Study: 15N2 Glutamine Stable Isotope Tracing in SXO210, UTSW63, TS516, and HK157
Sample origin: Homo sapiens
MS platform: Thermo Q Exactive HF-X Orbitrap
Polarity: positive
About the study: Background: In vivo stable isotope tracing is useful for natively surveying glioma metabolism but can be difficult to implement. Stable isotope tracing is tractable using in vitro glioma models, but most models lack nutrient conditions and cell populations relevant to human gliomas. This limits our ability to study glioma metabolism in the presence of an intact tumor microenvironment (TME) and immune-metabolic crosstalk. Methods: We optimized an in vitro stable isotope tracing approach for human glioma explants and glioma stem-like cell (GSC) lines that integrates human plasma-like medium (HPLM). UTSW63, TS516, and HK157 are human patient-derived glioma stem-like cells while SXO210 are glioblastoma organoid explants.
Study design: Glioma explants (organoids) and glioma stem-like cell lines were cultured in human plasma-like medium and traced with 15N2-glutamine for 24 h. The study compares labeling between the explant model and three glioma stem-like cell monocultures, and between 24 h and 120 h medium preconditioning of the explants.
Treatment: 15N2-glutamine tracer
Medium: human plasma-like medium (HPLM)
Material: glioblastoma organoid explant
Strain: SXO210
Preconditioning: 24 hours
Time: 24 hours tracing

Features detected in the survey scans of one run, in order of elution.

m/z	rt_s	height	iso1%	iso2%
426.341	171	1.3e5	-	-
213.232	171	8.6e4	-	-
172.133	172	9.5e4	-	-
212.089	173	3.2e5	-	-
336.192	173	1.8e5	-	-
136.021	173	1.6e5	-	-
188.128	173	1.4e5	-	-
85.052	173	1.2e5	-	-
88.021	173	1.1e5	-	-
300.325	174	1.9e5	-	-
505.220	174	1.5e5	-	-
311.133	174	1.0e5	-	-
70.065	174	1.0e5	-	-
377.228	175	3.1e5	-	-
179.063	175	1.6e5	-	-
513.944	175	1.4e5	-	-
318.299	175	8.9e4	-	-
210.997	175	8.5e4	-	-
326.377	175	8.4e4	-	-
304.203	176	2.6e5	-	-
113.107	176	1.8e5	-	-
215.094	176	1.2e5	-	-
208.107	176	1.2e5	-	-
212.112	176	9.2e4	-	-
354.408	176	8.9e4	-	-
212.070	176	8.9e4	-	-
274.164	176	8.8e4	-	-
77.834	176	8.2e4	-	-
424.185	176	7.2e4	-	-
142.086	178	8.3e4	-	-
98.060	178	6.8e4	-	-
212.119	178	6.4e4	-	-
318.278	179	2.0e5	-	-
173.078	179	1.3e5	-	-
422.184	179	9.9e4	-	-
791.561	179	9.4e4	-	-
202.107	179	7.9e4	-	-
193.001	180	4.5e5	-	-
256.299	180	2.4e5	-	-
90.055	180	2.2e5	-	-
272.294	180	1.6e5	-	-
155.081	180	1.4e5	-	-
733.555	180	1.4e5	-	-
84.911	180	7.0e4	-	-
188.091	181	5.9e5	-	-
759.570	181	1.1e5	-	-
230.174	181	9.1e4	-	-
200.968	181	7.7e4	-	-
157.133	181	7.1e4	-	-
252.048	181	6.3e4	-	-
426.356	182	1.1e5	-	-
512.414	182	9.8e4	-	-
117.066	182	8.6e4	-	-
169.097	182	6.0e4	-	-
373.096	182	5.9e4	-	-
551.631	182	5.7e4	-	-
432.280	182	5.1e4	-	-
209.012	183	3.0e5	-	-
214.098	183	2.2e5	-	-
570.455	183	1.3e5	-	-
129.066	183	1.1e5	-	-
810.598	183	1.1e5	-	-
235.080	183	1.1e5	-	-
212.120	183	8.6e4	-	-
110.060	183	8.1e4	-	-
200.164	183	8.0e4	-	-
250.177	183	7.7e4	-	-
212.079	183	6.6e4	-	-
91.054	184	6.8e5	-	-
214.179	184	1.1e5	-	-
229.198	184	9.5e4	-	-
251.054	184	8.9e4	-	-
304.331	184	8.5e4	-	-
336.179	184	7.7e4	-	-
116.070	186	6.3e5	-	-
429.373	186	1.2e5	-	-
369.121	186	1.2e5	-	-
119.126	186	1.2e5	-	-
213.093	186	1.1e5	-	-
718.572	186	1.1e5	-	-
168.113	186	9.8e4	-	-
141.983	186	8.3e4	-	-
77.879	186	6.1e4	-	-
170.128	186	6.0e4	-	-
316.031	186	5.7e4	-	-
526.429	187	1.4e5	-	-
457.275	187	1.3e5	-	-
78.956	188	1.8e5	-	-
212.103	188	1.7e5	-	-
814.687	188	9.6e4	-	-
232.117	188	8.8e4	-	-
213.232	188	7.7e4	-	-
140.081	188	7.5e4	-	-
139.086	188	7.3e4	-	-
104.016	188	6.3e4	-	-
393.285	189	1.1e5	-	-
238.054	189	1.1e5	-	-
394.351	189	1.1e5	-	-
291.252	189	8.1e4	-	-
131.117	189	7.2e4	-	-
77.823	189	5.2e4	-	-
440.356	190	2.3e5	-	-
168.068	190	1.1e5	-	-
162.112	190	9.9e4	-	-
120.055	190	9.2e4	-	-
605.548	190	8.2e4	-	-
668.616	190	7.0e4	-	-
139.987	191	1.3e5	-	-
399.249	191	1.2e5	-	-
408.367	191	7.4e4	-	-
103.956	191	7.2e4	-	-
165.102	191	6.6e4	-	-
126.055	191	5.7e4	-	-
77.834	192	5.3e4	-	-
573.438	194	9.7e4	-	-
424.185	194	8.7e4	-	-
416.213	194	7.8e4	-	-
188.128	194	7.5e4	-	-
302.196	194	6.6e4	-	-
155.117	194	5.3e4	-	-
271.318	195	4.4e5	-	-
304.290	195	3.4e5	-	-
514.393	195	1.6e5	-	-
213.093	195	1.4e5	-	-
170.096	195	1.1e5	-	-
138.066	195	9.8e4	-	-
663.451	195	9.6e4	-	-
586.450	195	7.2e4	-	-
283.262	195	7.0e4	-	-
403.179	195	6.2e4	-	-
294.205	195	6.1e4	-	-
336.051	195	5.8e4	-	-
207.123	196	7.0e5	-	-
744.588	196	8.7e4	-	-
98.984	196	7.2e4	-	-
271.153	196	6.7e4	-	-
88.060	196	6.6e4	-	-
156.138	196	4.9e4	-	-
186.054	196	4.9e4	-	-
212.089	197	3.0e5	-	-
458.346	197	1.9e5	-	-
313.175	197	1.2e5	-	-
297.159	197	1.1e5	-	-
271.166	197	9.9e4	-	-
748.540	197	8.6e4	-	-
213.123	197	8.1e4	-	-
485.386	197	6.4e4	-	-
88.112	197	6.3e4	-	-
338.289	197	6.3e4	-	-
212.082	197	6.2e4	-	-
351.098	197	6.0e4	-	-
445.164	197	5.2e4	-	-
646.472	198	7.0e4	-	-
210.184	198	5.9e4	-	-
256.175	198	5.8e4	-	-
354.284	199	3.2e5	-	-
438.377	199	1.7e5	-	-
194.153	199	1.6e5	-	-
546.398	199	1.5e5	-	-
482.403	199	1.4e5	-	-
389.229	199	9.8e4	-	-
120.081	199	9.3e4	-	-
488.356	199	8.9e4	-	-
441.360	199	7.5e4	-	-
286.109	199	6.8e4	-	-
107.085	199	6.6e4	-	-
101.059	199	6.6e4	-	-
215.102	199	6.4e4	-	-
766.573	199	6.0e4	-	-
374.340	199	5.8e4	-	-
272.257	199	5.5e4	-	-
690.498	199	5.2e4	-	-
98.060	199	5.1e4	-	-
542.424	201	9.4e4	-	-
136.112	201	7.7e4	-	-
304.330	201	7.4e4	-	-
212.111	201	7.2e4	-	-
347.333	201	6.3e4	-	-
198.185	201	6.1e4	-	-
75.055	201	6.0e4	-	-
287.080	201	5.5e4	-	-
111.055	202	3.8e5	-	-
733.614	202	6.0e4	-	-
212.152	203	1.8e5	-	-
213.093	203	8.4e4	-	-
211.169	203	8.1e4	-	-
212.071	203	7.0e4	-	-
304.343	203	5.0e4	-	-
134.071	204	1.5e5	-	-
131.081	204	1.3e5	-	-
328.211	204	1.3e5	-	-
602.445	204	1.3e5	-	-
354.408	204	1.1e5	-	-
393.284	204	9.3e4	-	-
750.541	204	5.8e4	-	-
360.200	205	4.3e5	22	-
123.080	205	9.4e4	-	-
424.361	205	9.2e4	-	-
91.054	206	5.1e5	-	-
783.569	206	8.2e4	-	-
213.093	206	6.6e4	-	-
616.460	207	2.2e5	-	-
383.216	207	1.6e5	-	-
117.102	207	1.2e5	-	-
410.346	207	8.0e4	-	-
158.081	207	6.4e4	-	-
138.091	207	5.1e4	-	-
532.383	207	4.8e4	-	-
268.099	209	1.7e5	-	-
704.513	209	1.5e5	-	-
240.180	209	1.3e5	-	-
382.315	209	1.3e5	-	-
109.101	209	1.3e5	-	-
753.560	209	1.1e5	-	-
705.583	209	8.5e4	-	-
300.180	209	8.3e4	-	-
228.122	209	6.7e4	-	-
124.112	209	5.9e4	-	-
232.117	209	5.5e4	-	-
91.054	210	5.7e5	-	-
496.337	210	2.2e5	30	-
98.071	210	2.0e5	-	-
813.682	210	1.5e5	-	-
343.294	210	1.5e5	-	-
272.149	210	1.2e5	-	-
300.200	210	1.1e5	-	-
524.369	210	1.1e5	-	-
283.174	210	9.7e4	-	-
321.262	210	9.5e4	-	-
291.252	210	8.8e4	-	-
792.565	210	8.4e4	-	-
308.278	210	7.8e4	-	-
195.087	210	7.2e4	-	-
148.100	210	6.9e4	-	-
815.697	210	6.8e4	-	-
251.054	210	6.2e4	-	-
123.091	210	5.3e4	-	-
540.444	210	5.2e4	-	-
257.149	211	1.6e5	-	-
284.221	211	1.6e5	-	-
200.128	211	1.2e5	-	-
668.616	211	9.5e4	-	-
139.123	211	7.1e4	-	-
343.198	211	6.9e4	-	-
372.100	211	6.3e4	-	-
244.190	212	7.1e5	15	-
208.169	212	2.3e5	-	-
84.044	212	2.1e5	-	-
274.164	212	1.9e5	-	-
365.206	212	1.4e5	-	-
462.210	212	1.3e5	-	-
685.388	212	1.0e5	-	-
97.065	212	9.3e4	-	-
213.093	212	7.7e4	-	-
444.366	212	7.6e4	-	-
88.077	212	6.3e4	-	-
170.117	212	5.4e4	-	-
107.085	212	4.5e4	-	-
262.200	213	4.2e5	14	-
528.408	213	2.9e5	-	-
732.607	213	2.6e5	-	-
167.100	213	1.8e5	-	-
445.183	213	1.8e5	-	-
370.294	213	1.6e5	-	-
198.185	213	1.5e5	-	-
119.085	213	1.4e5	-	-
466.327	213	1.4e5	-	-
492.289	213	1.3e5	-	-
449.325	213	9.5e4	-	-
144.174	213	8.9e4	-	-
180.174	213	8.5e4	-	-
212.078	213	8.3e4	-	-
266.138	213	7.2e4	-	-
391.283	213	6.8e4	-	-
749.464	213	6.4e4	-	-
427.312	213	5.8e4	-	-
150.091	213	5.0e4	-	-
271.177	214	2.8e5	-	-
346.330	214	2.8e5	-	-
310.200	214	2.6e5	-	-
221.169	214	2.3e5	-	-
169.133	214	1.5e5	-	-
172.133	214	1.3e5	-	-
230.174	214	1.2e5	-	-
266.172	214	1.1e5	-	-
240.231	214	1.1e5	-	-
328.159	214	1.1e5	-	-
438.296	214	9.8e4	-	-
129.065	214	8.6e4	-	-
209.164	214	8.5e4	-	-
210.133	214	8.5e4	-	-
235.912	214	8.4e4	-	-
198.079	215	4.4e5	-	-
243.098	215	2.7e5	-	-
414.319	215	2.0e5	-	-
242.174	215	1.7e5	-	-
363.211	215	1.6e5	-	-
290.268	215	1.4e5	-	-
194.117	215	1.3e5	-	-
564.299	215	1.1e5	-	-
301.211	215	1.1e5	-	-
336.146	215	9.2e4	-	-
426.356	215	8.7e4	-	-
142.086	215	8.6e4	-	-
617.465	215	6.8e4	-	-
166.107	215	6.1e4	-	-
252.049	215	5.9e4	-	-
490.284	217	2.1e5	-	-
110.071	217	1.9e5	-	-
216.159	217	1.5e5	-	-
666.432	217	1.5e5	-	-
193.133	217	1.4e5	-	-
534.310	217	1.3e5	-	-
105.070	217	1.2e5	-	-
452.320	217	1.0e5	-	-
442.351	217	9.7e4	-	-
133.064	217	9.6e4	-	-
150.078	217	8.6e4	-	-
578.337	217	8.0e4	-	-
212.083	217	6.9e4	-	-
298.185	217	6.8e4	-	-
366.320	217	6.8e4	-	-
258.242	217	5.5e4	-	-
198.148	218	2.6e5	-	-
303.046	218	1.9e5	-	-
72.044	218	1.7e5	-	-
95.085	218	1.5e5	-	-
143.081	218	1.5e5	-	-
416.335	218	1.4e5	-	-
81.070	218	1.1e5	-	-
148.093	218	9.8e4	-	-
231.169	218	9.5e4	-	-
762.593	218	8.9e4	-	-
170.153	218	7.0e4	-	-
104.016	219	2.8e5	-	-
207.133	219	1.9e5	-	-
352.304	219	1.4e5	-	-
569.255	219	1.2e5	-	-
271.679	219	1.1e5	-	-
791.560	219	9.6e4	-	-
280.120	219	9.4e4	-	-
304.316	219	9.1e4	-	-
212.113	219	9.1e4	-	-
212.106	219	9.0e4	-	-
98.984	219	8.5e4	-	-
125.082	219	6.7e4	-	-
212.097	220	6.9e5	-	-
231.123	220	1.4e5	-	-
72.081	220	8.7e4	-	-
162.112	220	8.3e4	-	-
221.671	220	7.9e4	-	-
215.094	220	7.0e4	-	-
349.016	220	6.6e4	-	-
106.065	220	5.8e4	-	-
231.022	221	1.9e5	-	-
477.174	221	1.1e5	-	-
184.107	221	9.9e4	-	-
141.065	221	9.8e4	-	-
127.050	221	7.4e4	-	-
282.278	221	6.8e4	-	-
348.325	222	5.7e5	32	-
209.041	222	4.9e5	-	-
304.308	222	4.4e5	-	-
212.101	222	3.3e5	-	-
304.199	222	2.4e5	-	-
541.346	222	1.9e5	-	-
245.135	222	1.7e5	-	-
235.080	222	1.4e5	-	-
321.297	222	1.2e5	-	-
176.091	222	1.2e5	-	-
267.107	222	1.0e5	-	-
638.400	222	1.0e5	-	-
213.113	222	9.8e4	-	-
338.160	222	9.0e4	-	-
836.541	222	8.9e4	-	-
505.219	222	8.8e4	-	-
341.396	222	8.5e4	-	-
389.229	222	8.4e4	-	-
110.060	222	8.2e4	-	-
646.470	222	8.0e4	-	-
332.218	222	6.9e4	-	-
556.440	222	6.8e4	-	-
499.155	222	6.6e4	-	-
652.415	222	6.4e4	-	-
91.054	223	6.1e5	-	-
446.257	223	3.3e5	-	-
572.434	223	2.3e5	28	-
212.164	223	2.1e5	-	-
627.307	223	1.7e5	-	-
304.399	223	1.6e5	-	-
325.320	223	1.4e5	-	-
289.088	223	1.2e5	-	-
346.309	223	1.1e5	-	-
498.398	223	8.8e4	-	-
605.326	223	8.8e4	-	-
304.330	223	8.6e4	-	-
251.053	223	8.3e4	-	-
452.230	223	7.7e4	-	-
202.107	223	7.7e4	-	-
583.322	223	7.2e4	-	-
